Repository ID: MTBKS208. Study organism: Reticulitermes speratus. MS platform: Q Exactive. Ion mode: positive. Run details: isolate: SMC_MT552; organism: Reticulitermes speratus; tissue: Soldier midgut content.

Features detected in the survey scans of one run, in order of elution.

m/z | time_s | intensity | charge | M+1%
275.2579 | 829 | 7.8e4 | - | -
273.1849 | 830 | 2.7e4 | - | -
350.3265 | 832 | 4.0e4 | - | -
298.8775 | 832 | 3.5e4 | - | -
386.2536 | 832 | 2.4e4 | - | -
573.9006 | 834 | 6.6e4 | - | -
513.8420 | 834 | 4.4e4 | - | -
377.0184 | 834 | 3.7e4 | - | -
361.9936 | 834 | 3.6e4 | - | -
545.8688 | 834 | 2.6e4 | - | -
420.3191 | 836 | 2.4e4 | - | -
512.3311 | 837 | 2.6e4 | - | -
327.9533 | 837 | 2.4e4 | - | -
338.0088 | 837 | 2.1e4 | - | -
422.2901 | 839 | 2.9e4 | - | -
401.7635 | 839 | 2.6e4 | - | -
436.3421 | 839 | 2.5e4 | - | -
302.2327 | 839 | 2.2e4 | - | -
259.0788 | 844 | 8.5e4 | - | -
454.2928 | 844 | 5.6e4 | - | -
432.2954 | 844 | 5.3e4 | - | -
510.3560 | 844 | 3.6e4 | - | -
394.3527 | 844 | 3.5e4 | - | -
414.2698 | 844 | 2.3e4 | - | -
376.3184 | 845 | 1.0e5 | 1 | 27
306.3001 | 845 | 7.9e4 | 1 | 23
648.4236 | 845 | 3.7e4 | - | -
470.2517 | 845 | 3.6e4 | - | -
794.3251 | 845 | 2.4e4 | - | -
524.2729 | 845 | 2.4e4 | - | -
304.2625 | 845 | 2.2e4 | - | -
502.2906 | 848 | 7.8e4 | 1 | 35
570.4577 | 848 | 4.9e4 | - | -
339.2891 | 848 | 3.3e4 | - | -
319.2994 | 848 | 2.9e4 | - | -
289.2736 | 850 | 4.6e4 | - | -
454.2779 | 850 | 2.7e4 | - | -
261.9174 | 850 | 2.2e4 | - | -
228.1958 | 852 | 8.3e4 | 1 | 19
328.9151 | 852 | 7.4e4 | - | -
